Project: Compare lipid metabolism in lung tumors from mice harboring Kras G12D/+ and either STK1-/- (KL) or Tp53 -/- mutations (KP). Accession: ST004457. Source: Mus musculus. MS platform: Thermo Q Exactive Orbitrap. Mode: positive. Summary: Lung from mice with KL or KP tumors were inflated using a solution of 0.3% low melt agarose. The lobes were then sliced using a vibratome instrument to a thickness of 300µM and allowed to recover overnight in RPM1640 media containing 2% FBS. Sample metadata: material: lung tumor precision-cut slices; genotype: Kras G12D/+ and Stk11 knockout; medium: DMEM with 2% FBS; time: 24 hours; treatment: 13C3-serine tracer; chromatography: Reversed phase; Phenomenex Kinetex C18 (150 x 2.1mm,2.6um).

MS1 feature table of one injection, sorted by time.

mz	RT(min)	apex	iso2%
660.593	14.36	9.7e5	-
918.848	14.36	7.9e5	-
584.561	14.36	6.6e5	-
596.561	14.36	6.8e6	-
564.543	14.36	4.2e6	-
1002.761	14.37	6.4e5	-
876.648	14.38	3.4e6	29
1006.880	14.39	1.7e6	-
771.685	14.39	7.1e5	-
845.683	14.40	6.8e6	-
878.701	14.40	2.1e6	23
959.883	14.40	1.4e6	-
958.822	14.40	1.4e6	-
1001.758	14.40	9.0e5	-
696.626	14.41	1.0e6	-
1529.377	14.41	6.7e5	-
675.532	14.43	8.3e5	-
986.758	14.43	7.8e5	-
656.634	14.43	5.8e6	23
608.625	14.45	1.9e6	-
987.762	14.45	6.7e5	-
677.654	14.45	6.4e5	-
697.630	14.45	6.4e5	-
839.698	14.46	4.7e6	-
623.561	14.46	1.9e6	-
646.611	14.46	1.7e6	-
647.615	14.46	1.3e6	-
657.572	14.46	7.4e5	-
645.543	14.47	3.1e6	-
673.578	14.47	1.3e6	-
1498.411	14.47	1.0e6	-
978.840	14.47	8.3e5	-
940.677	14.47	7.0e5	-
690.603	14.48	6.9e6	11
841.703	14.48	2.4e6	-
846.292	14.48	1.5e6	48
696.561	14.48	6.5e5	-
1502.409	14.50	1.1e6	-
874.630	14.50	6.7e5	-
921.754	14.50	1.1e6	-
653.549	14.51	3.0e6	-
603.533	14.52	4.0e6	-
990.755	14.52	2.9e6	44
958.880	14.52	1.8e6	-
846.736	14.52	1.5e6	-
945.713	14.52	1.5e6	-
977.837	14.53	2.0e6	-
634.640	14.53	1.9e6	-
613.555	14.53	1.6e6	-
716.619	14.53	1.3e6	-
714.603	14.53	7.3e5	-
856.725	14.53	6.9e5	-
887.862	14.53	6.9e5	-
993.765	14.54	5.1e6	-
919.749	14.54	3.6e6	-
843.732	14.54	2.6e6	-
523.509	14.54	2.0e6	-
918.743	14.54	1.1e6	-
851.697	14.54	8.6e5	-
903.802	14.54	7.9e5	-
733.538	14.54	6.5e5	-
906.791	14.55	4.2e6	-
919.717	14.55	3.4e6	-
845.736	14.55	3.3e6	-
944.710	14.55	2.4e6	-
928.797	14.55	1.5e6	-
929.827	14.55	1.1e6	-
832.725	14.55	8.3e5	-
1554.382	14.55	7.9e5	85
768.554	14.55	7.1e5	-
828.648	14.56	4.1e6	24
674.633	14.56	2.3e6	-
672.626	14.56	2.3e6	-
673.629	14.56	1.7e6	-
1503.409	14.56	6.8e5	-
976.834	14.57	2.5e6	-
906.754	14.57	8.8e5	-
720.666	14.57	6.5e5	-
916.739	14.57	3.3e6	-
962.758	14.57	1.4e6	-
826.635	14.57	1.2e6	-
941.811	14.57	9.2e5	-
658.611	14.57	7.4e5	-
629.550	14.58	3.9e6	-
929.800	14.58	1.1e6	-
637.555	14.58	9.9e5	-
886.859	14.58	7.7e5	-
694.671	14.58	7.1e5	-
916.677	14.59	8.1e5	-
928.824	14.60	4.4e6	-
677.548	14.60	3.3e6	-
831.722	14.60	3.0e6	-
730.538	14.60	6.4e5	-
881.757	14.61	4.6e6	21
865.726	14.61	1.2e6	-
862.735	14.61	6.8e5	-
863.781	14.62	1.9e6	-
963.761	14.62	6.8e5	-
924.729	14.62	6.7e5	-
1711.474	14.62	6.6e5	-
907.794	14.63	3.3e6	-
599.503	14.63	3.1e6	-
666.603	14.63	1.8e6	-
827.637	14.63	8.3e5	-
879.811	14.65	5.1e6	-
931.773	14.65	1.1e6	-
865.781	14.65	8.4e5	-
920.711	14.66	4.5e6	-
872.702	14.66	3.0e6	-
662.644	14.66	2.7e6	-
644.634	14.66	1.9e6	-
600.507	14.66	1.4e6	-
831.783	14.66	1.3e6	-
607.566	14.66	1.2e6	-
664.651	14.66	6.6e5	-
945.754	14.67	1.3e6	-
837.805	14.67	1.1e6	-
853.769	14.68	1.6e6	-
1681.524	14.68	1.2e6	-
942.742	14.68	1.2e6	-
800.673	14.68	7.2e5	-
1706.521	14.68	6.6e5	-
852.744	14.69	5.4e6	-
550.491	14.69	3.0e6	-
868.730	14.69	2.2e6	-
1704.509	14.69	1.6e6	-
663.648	14.69	1.4e6	-
936.793	14.69	1.4e6	-
645.637	14.69	1.3e6	-
622.577	14.69	1.1e6	-
1709.464	14.69	1.1e6	-
880.814	14.69	9.7e5	-
832.789	14.69	9.2e5	-
866.724	14.70	7.3e6	-
829.749	14.70	1.3e6	79
836.771	14.70	8.1e5	-
871.739	14.70	2.5e6	-
523.472	14.70	2.5e6	-
835.798	14.70	1.3e6	-
826.741	14.70	1.1e6	-
875.754	14.70	9.6e5	-
943.748	14.71	4.6e6	-
1708.457	14.71	1.5e6	-
589.555	14.71	9.6e5	-
698.608	14.71	6.4e5	-
1627.476	14.72	3.9e6	66
928.774	14.72	3.3e6	-
1703.504	14.72	2.0e6	-
1682.528	14.72	1.3e6	-
828.746	14.72	1.3e6	-
984.750	14.72	7.4e5	-
704.582	14.73	4.7e6	18
827.770	14.73	3.5e6	-
843.684	14.73	3.2e6	-
940.739	14.73	3.1e6	-
893.736	14.73	2.2e6	-
1633.435	14.73	1.5e6	-
890.725	14.73	1.2e6	-
1710.471	14.73	9.0e5	-
1778.528	14.73	6.8e5	-
788.544	14.73	6.6e5	-
867.727	14.74	4.7e6	-
878.762	14.74	2.1e6	-
864.778	14.74	1.6e6	-
524.476	14.74	1.3e6	-
838.808	14.74	8.6e5	-
836.803	14.74	8.5e5	-
648.593	14.75	4.5e6	-
828.649	14.75	2.4e6	-
754.599	14.75	1.1e6	-
549.488	14.76	7.4e6	-
657.582	14.76	2.3e6	-
833.792	14.76	1.3e6	-
1033.899	14.76	9.3e5	-
866.782	14.76	6.7e5	-
929.779	14.77	2.3e6	-
879.765	14.77	1.6e6	-
1632.432	14.77	1.5e6	-
1634.440	14.77	1.1e6	-
956.771	14.77	8.6e5	-
874.689	14.77	8.2e5	-
891.727	14.77	7.8e5	-
855.763	14.77	7.8e5	-
839.811	14.77	7.5e5	-
950.745	14.77	6.9e5	-
768.553	14.77	7.7e5	-
1705.515	14.79	1.1e6	-
930.780	14.79	9.3e5	-
1002.843	14.79	7.5e5	-
678.667	14.80	5.7e6	13
677.663	14.80	3.1e6	-
676.660	14.80	3.0e6	-
903.812	14.80	2.9e6	-
828.684	14.80	7.8e5	-
999.821	14.81	2.4e6	-
906.760	14.81	1.7e6	-
980.278	14.82	2.4e6	-
862.712	14.82	1.2e6	-
984.750	14.82	9.6e5	-
620.634	14.82	6.9e5	-
840.728	14.83	3.2e6	-
983.277	14.83	1.3e6	-
625.596	14.83	1.3e6	-
832.702	14.83	8.7e5	-
852.766	14.84	2.6e6	-
553.510	14.84	8.7e5	-
1785.496	14.84	6.8e5	-
801.681	14.85	6.8e5	-
624.593	14.86	2.2e6	-
954.759	14.86	1.2e6	-
1032.896	14.86	1.2e6	-
850.714	14.86	9.4e5	-
960.751	14.86	7.4e5	-
552.507	14.87	3.2e6	-
909.812	14.88	1.6e6	-
1782.470	14.88	1.4e6	-
904.795	14.88	1.0e6	-
804.684	14.88	8.6e5	-
1032.820	14.88	7.3e5	-
860.676	14.89	3.7e6	-
879.745	14.89	1.7e6	-
858.694	14.89	8.6e5	-
819.798	14.89	8.1e5	-
912.874	14.90	8.7e5	-
1779.532	14.90	8.3e5	-
730.598	14.91	2.9e6	-
939.795	14.91	2.3e6	-
1440.992	14.91	1.3e6	-
1423.965	14.91	1.1e6	-
573.487	14.91	1.1e6	-
919.704	14.91	2.0e6	-
692.619	14.91	1.4e6	-
766.634	14.91	8.0e5	-
1011.914	14.91	7.7e5	-
903.791	14.91	7.1e5	-
803.744	14.92	6.2e6	-
926.779	14.92	4.3e6	-
675.611	14.92	2.4e6	-
818.795	14.92	8.6e5	-
1702.496	14.93	2.5e6	-
623.503	14.93	2.4e6	-
798.728	14.93	2.4e6	-
812.775	14.93	1.3e6	-
911.819	14.93	1.1e6	-
955.771	14.93	1.1e6	-
910.815	14.93	9.1e5	-
1445.948	14.93	6.9e5	-
640.651	14.94	7.4e6	8
951.821	14.94	6.9e6	-
639.648	14.94	4.4e6	-
1775.507	14.94	1.8e6	109
1780.464	14.94	1.7e6	-
905.799	14.94	1.3e6	-
1002.847	14.94	1.0e6	-
712.681	14.94	8.6e5	-
806.689	14.94	8.1e5	-
679.564	14.94	7.6e5	-
813.547	14.94	7.4e5	-
1780.537	14.94	7.3e5	-
974.744	14.94	6.8e5	-
805.751	14.95	6.7e6	64
638.644	14.95	6.1e6	-
674.608	14.95	5.2e6	-
800.735	14.95	2.7e6	-
809.763	14.95	2.6e6	-
813.778	14.95	1.7e6	-
830.700	14.95	1.4e6	-
905.736	14.95	1.2e6	-
968.827	14.95	8.1e5	-
742.598	14.95	8.0e5	-
816.789	14.95	7.3e5	-
719.578	14.95	6.8e5	-
862.683	14.95	6.4e5	-
811.773	14.96	1.7e6	-
1706.448	14.96	1.6e6	-
908.809	14.96	1.3e6	-
800.672	14.96	1.0e6	-
908.768	14.96	8.8e5	-
682.670	14.96	8.6e5	-
1006.784	14.96	7.4e5	-
708.545	14.96	6.9e5	-
1701.492	14.97	1.9e6	-
831.732	14.97	1.4e6	81
509.493	14.97	8.1e5	-
811.668	14.97	7.0e5	-
801.738	14.98	5.2e6	-
966.755	14.98	4.0e6	-
938.792	14.98	3.5e6	-
799.731	14.98	3.1e6	-
808.760	14.98	2.2e6	-
1783.477	14.98	1.0e6	-
794.714	14.98	3.4e6	-
927.783	14.98	2.8e6	-
907.808	14.98	1.3e6	-
926.798	14.98	8.6e5	-
755.732	14.98	7.1e5	-
815.784	14.99	1.5e6	-
940.796	14.99	1.1e6	-
929.747	14.99	1.1e6	-
913.827	14.99	7.5e5	-
969.765	15.00	5.2e6	-
706.597	15.00	2.1e6	-
817.792	15.00	1.2e6	-
831.732	15.00	1.2e6	-
817.716	15.02	1.5e6	-
754.728	15.03	1.1e6	-
666.667	15.03	8.6e5	-
1003.851	15.03	6.7e5	-
859.794	15.04	6.9e5	-
665.663	15.04	6.5e5	-
1551.363	15.05	3.0e6	94
865.713	15.05	7.3e5	-
1529.382	15.07	2.6e6	88
709.693	15.07	2.2e6	-
1455.367	15.07	1.9e6	-
1350.373	15.07	1.9e6	-
1305.299	15.07	7.7e5	-
689.604	15.07	7.6e5	-
984.802	15.07	7.2e5	-
844.689	15.08	1.6e6	-
1322.264	15.09	6.2e6	69
614.623	15.09	4.5e6	30
1555.388	15.09	1.3e6	-
1457.373	15.09	1.2e6	-
1352.373	15.10	2.7e6	-
1480.358	15.10	1.5e6	-
688.600	15.10	1.4e6	-
1355.371	15.10	1.0e6	-
1477.348	15.11	3.4e6	85
655.661	15.11	1.2e6	-
711.700	15.11	6.5e5	-
1456.370	15.11	1.9e6	-
1533.401	15.11	1.2e6	-
608.634	15.12	5.2e6	14
1351.374	15.12	2.7e6	-
556.530	15.14	6.9e6	11
716.634	15.14	4.0e6	-
1469.014	15.14	6.7e5	-
599.503	15.16	2.0e6	-
1354.371	15.16	1.5e6	-
880.776	15.16	1.0e6	-
1040.771	15.16	6.4e5	-
658.649	15.17	7.1e6	24
982.880	15.17	4.3e6	-
853.761	15.17	1.2e6	-
817.714	15.17	7.1e5	-
934.786	15.18	6.0e6	-
583.566	15.18	3.9e6	-
778.744	15.18	3.7e6	-
565.556	15.18	3.3e6	12
1022.818	15.18	1.8e6	-
851.754	15.18	1.2e6	-
1449.980	15.18	1.0e6	65
978.840	15.18	8.8e5	-
605.549	15.18	7.8e5	-
1026.848	15.18	6.7e5	-
847.698	15.18	4.6e6	-
1471.962	15.18	8.1e5	57
535.509	15.18	7.3e5	-
967.758	15.19	2.8e6	-
832.773	15.19	2.3e6	-
1467.008	15.19	1.5e6	-
906.719	15.19	8.0e5	-
1024.824	15.19	7.1e5	-
974.745	15.19	6.4e5	-
1043.780	15.19	6.3e5	-
830.663	15.20	5.3e6	24
584.570	15.20	1.5e6	-
718.634	15.20	1.4e6	-
856.772	15.20	8.0e5	-
847.679	15.20	8.0e5	-
810.783	15.20	8.0e5	-
854.761	15.21	1.6e6	-
603.535	15.21	9.8e5	-
598.577	15.21	7.5e5	-
851.693	15.21	6.4e5	-
620.634	15.22	1.2e6	-
925.708	15.22	1.1e6	-
660.601	15.22	8.3e5	-
983.883	15.23	3.2e6	-
808.777	15.23	3.1e6	-
779.747	15.23	2.2e6	-
950.745	15.23	7.7e5	-
719.638	15.23	7.4e5	-
855.765	15.24	1.8e6	-
850.689	15.24	1.3e6	-
903.801	15.24	8.8e5	-
921.694	15.24	7.8e5	-
850.751	15.24	7.2e5	-
1001.763	15.24	6.7e5	-
852.646	15.24	6.6e5	-
970.768	15.25	3.5e6	-
921.755	15.25	5.1e6	-
659.597	15.25	1.9e6	-
920.719	15.25	1.5e6	-
940.808	15.25	1.2e6	-
834.719	15.25	1.1e6	-
913.805	15.25	1.0e6	-
837.698	15.25	7.0e5	-
924.705	15.26	1.8e6	-
